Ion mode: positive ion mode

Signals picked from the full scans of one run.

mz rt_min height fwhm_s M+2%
644.508 8.50 2.1e4 4 9
649.463 8.50 1.7e4 4 8
230.141 8.50 3.3e3 8 -
312.328 8.51 1.4e4 2 -
366.375 8.51 1.1e4 2 -
280.099 8.51 9.9e3 3 -
393.214 8.51 6.5e3 1 -
316.931 8.51 6.4e3 2 -
167.992 8.51 5.9e3 1 -
212.072 8.51 4.7e3 2 -
132.052 8.51 3.4e3 1 -
122.096 8.51 3.2e3 3 -
247.167 8.51 5.0e3 11 -
600.482 8.52 2.2e4 4 6
229.139 8.52 9.3e3 60 -
236.070 8.52 6.5e3 12 -
149.081 8.52 5.3e3 52 -
471.332 8.52 4.3e3 82 -
628.508 8.52 4.1e3 4 -
271.154 8.52 3.4e3 5 -
516.383 8.52 3.1e3 15 -
556.455 8.52 1.9e4 4 8
584.487 8.52 6.5e3 4 -
628.515 8.52 4.4e3 4 -
473.360 8.53 1.0e4 4 -
540.460 8.53 6.6e3 4 -
512.428 8.53 6.5e3 4 -
261.130 8.53 8.5e3 82 -
621.440 8.53 4.6e3 6 -
247.163 8.56 4.6e3 6 -
217.104 8.56 9.2e3 43 -
359.239 8.57 6.4e3 17 -
247.167 8.58 4.7e3 2 -
162.102 8.59 3.8e3 70 -
413.470 8.59 2.0e4 2 -
166.104 8.59 7.5e3 57 -
429.241 8.59 6.9e3 3 12
165.112 8.59 4.3e3 78 -
766.560 8.59 3.6e3 4 -
121.026 8.59 3.5e3 4 -
149.022 8.60 1.3e4 3 -
167.032 8.60 3.4e3 5 -
217.104 8.61 8.6e3 2 -
248.055 8.64 4.6e3 111 -
401.339 8.65 3.7e3 3 -
220.023 8.65 6.0e3 45 -
234.040 8.66 2.1e4 87 -
766.568 8.66 5.1e3 11 -
459.300 8.67 8.1e3 3 -
504.358 8.67 3.8e3 4 -
481.284 8.67 3.8e3 3 -
403.240 8.67 3.3e3 3 -
550.627 8.69 6.8e3 5 9
734.565 8.69 3.3e3 14 -
236.073 8.70 4.8e3 2 -
754.538 8.71 5.2e3 3 -
338.673 8.75 1.7e4 2 -
303.302 8.75 4.9e3 3 -
301.077 8.76 3.7e3 6 -
163.097 8.76 3.1e3 36 -
217.104 8.79 8.2e3 34 -
236.070 8.80 4.3e3 3 -
312.325 8.83 1.2e4 4 -
279.092 8.86 1.1e4 85 -
419.314 8.86 3.7e3 7 -
441.296 8.87 5.8e3 7 -
236.067 8.87 3.7e3 3 -
520.505 8.91 6.3e3 6 9
560.498 8.92 3.1e3 7 -
148.083 8.94 3.7e3 3 -
209.203 9.00 2.3e4 3 -
312.326 9.00 1.2e4 2 -
280.097 9.00 8.9e3 1 -
77.039 9.00 8.1e3 2 -
167.993 9.00 6.5e3 2 -
316.933 9.00 6.5e3 2 -
140.998 9.00 5.7e3 1 -
313.333 9.00 3.9e3 2 -
240.269 9.00 3.6e3 3 -
339.349 9.00 3.3e3 4 -
405.260 9.01 7.7e3 14 -
733.556 9.01 4.6e3 19 -
147.930 9.02 1.9e4 65 -
149.930 9.02 1.8e4 69 -
188.957 9.03 3.3e3 57 -
236.070 9.08 3.5e3 6 -
236.073 9.19 4.2e3 7 -
236.067 9.23 3.1e3 3 -
236.070 9.26 3.8e3 7 -
102.090 9.28 3.4e3 32 -
806.562 9.32 4.2e3 24 -
808.583 9.33 4.4e3 12 -
165.113 9.35 3.1e3 6 -
808.574 9.42 4.1e3 5 -
429.374 9.46 7.5e3 4 -
429.368 9.46 7.3e3 4 -
236.070 9.48 3.9e3 4 -
209.202 9.50 2.2e4 2 -
338.343 9.50 1.2e4 1 -
393.212 9.50 9.9e3 3 -
280.096 9.50 9.0e3 2 -
141.000 9.50 7.4e3 1 -
167.994 9.50 7.0e3 1 -
270.049 9.50 5.6e3 2 -
100.111 9.50 5.4e3 7 -
318.927 9.50 4.2e3 3 -
382.315 9.50 3.8e3 2 -
225.197 9.50 3.4e3 2 -
122.096 9.50 3.3e3 7 -
179.065 9.50 3.3e3 2 -
149.082 9.51 4.8e3 115 -
229.142 9.52 7.7e3 2 -
166.104 9.54 7.0e3 26 -
808.582 9.56 3.9e3 5 -
569.366 9.57 3.1e3 5 19
220.023 9.58 5.2e3 18 -
236.070 9.58 4.1e3 3 -
236.070 9.64 4.4e3 2 -
359.243 9.68 4.2e3 3 -
236.073 9.72 4.4e3 3 -
359.238 9.72 4.3e3 4 -
808.583 9.77 4.0e3 7 -
109.075 9.79 5.9e3 172 -
248.055 9.79 3.1e3 3 -
359.242 9.80 4.5e3 4 -
532.380 9.87 5.6e3 4 -
416.363 9.89 4.8e3 5 -
236.073 9.90 4.5e3 4 -
738.546 9.94 3.3e3 5 -
229.139 9.96 8.0e3 28 -
166.106 9.97 6.6e3 14 -
220.026 9.99 4.8e3 2 -
236.070 9.99 4.8e3 5 -
332.333 10.00 1.8e4 2 -
312.327 10.00 9.9e3 2 -
338.341 10.00 9.6e3 1 -
141.001 10.00 9.3e3 2 -
310.311 10.00 9.0e3 2 -
280.098 10.00 7.2e3 1 -
167.993 10.00 6.7e3 1 -
318.930 10.00 4.2e3 2 -
166.104 10.01 6.4e3 3 -
450.290 10.01 3.5e3 37 -
123.091 10.02 1.3e4 168 -
229.142 10.02 9.6e3 2 -
359.241 10.02 5.8e3 23 -
199.190 10.03 3.5e3 4 -
163.097 10.05 3.4e3 75 -
166.106 10.08 6.4e3 8 -
137.106 10.08 4.4e3 141 -
248.055 10.10 3.7e3 21 -
125.084 10.12 2.2e4 171 -
229.139 10.14 9.7e3 3 -
558.484 10.15 6.8e3 5 -
236.070 10.15 5.0e3 2 -
518.493 10.16 4.8e3 6 -
220.023 10.18 5.4e3 3 -
444.330 10.19 3.3e3 61 -
620.429 10.19 3.8e3 2 -
808.579 10.20 8.9e3 24 -
430.378 10.22 1.4e4 6 -
229.139 10.23 8.9e3 4 -
220.026 10.23 5.4e3 4 -
247.167 10.23 3.1e3 20 -
450.287 10.24 3.7e3 8 -
220.023 10.28 4.7e3 2 -
236.070 10.36 6.0e3 8 -
220.023 10.36 4.1e3 3 -
236.073 10.36 5.7e3 3 -
229.139 10.38 8.0e3 6 -
136.021 10.39 4.7e3 15 -
808.582 10.39 7.4e3 3 -
488.356 10.39 4.5e3 10 -
220.026 10.40 5.1e3 7 -
236.073 10.40 5.6e3 2 -
279.092 10.41 8.5e3 7 -
359.243 10.41 4.7e3 4 -
229.142 10.44 8.8e3 5 -
359.238 10.45 4.7e3 13 -
248.055 10.45 3.6e3 8 -
234.040 10.47 1.8e4 75 -
220.026 10.47 5.8e3 4 -
164.117 10.49 3.1e3 44 -
138.102 10.50 8.1e3 145 -
141.001 10.50 9.9e3 1 -
310.312 10.50 9.5e3 1 -
167.992 10.50 6.0e3 2 -
280.098 10.50 5.4e3 2 -
339.348 10.50 3.8e3 3 -
111.091 10.51 1.2e4 80 -
150.102 10.51 6.3e3 145 -
97.075 10.53 7.6e3 5 -
163.096 10.53 3.5e3 2 -
663.490 10.56 3.1e3 3 -
437.190 10.56 6.5e3 6 -
199.187 10.57 3.6e3 30 -
185.115 10.57 8.4e3 3 -
338.341 10.57 4.1e3 9 -
879.740 10.57 3.7e3 4 -
149.931 10.58 1.3e4 2 -
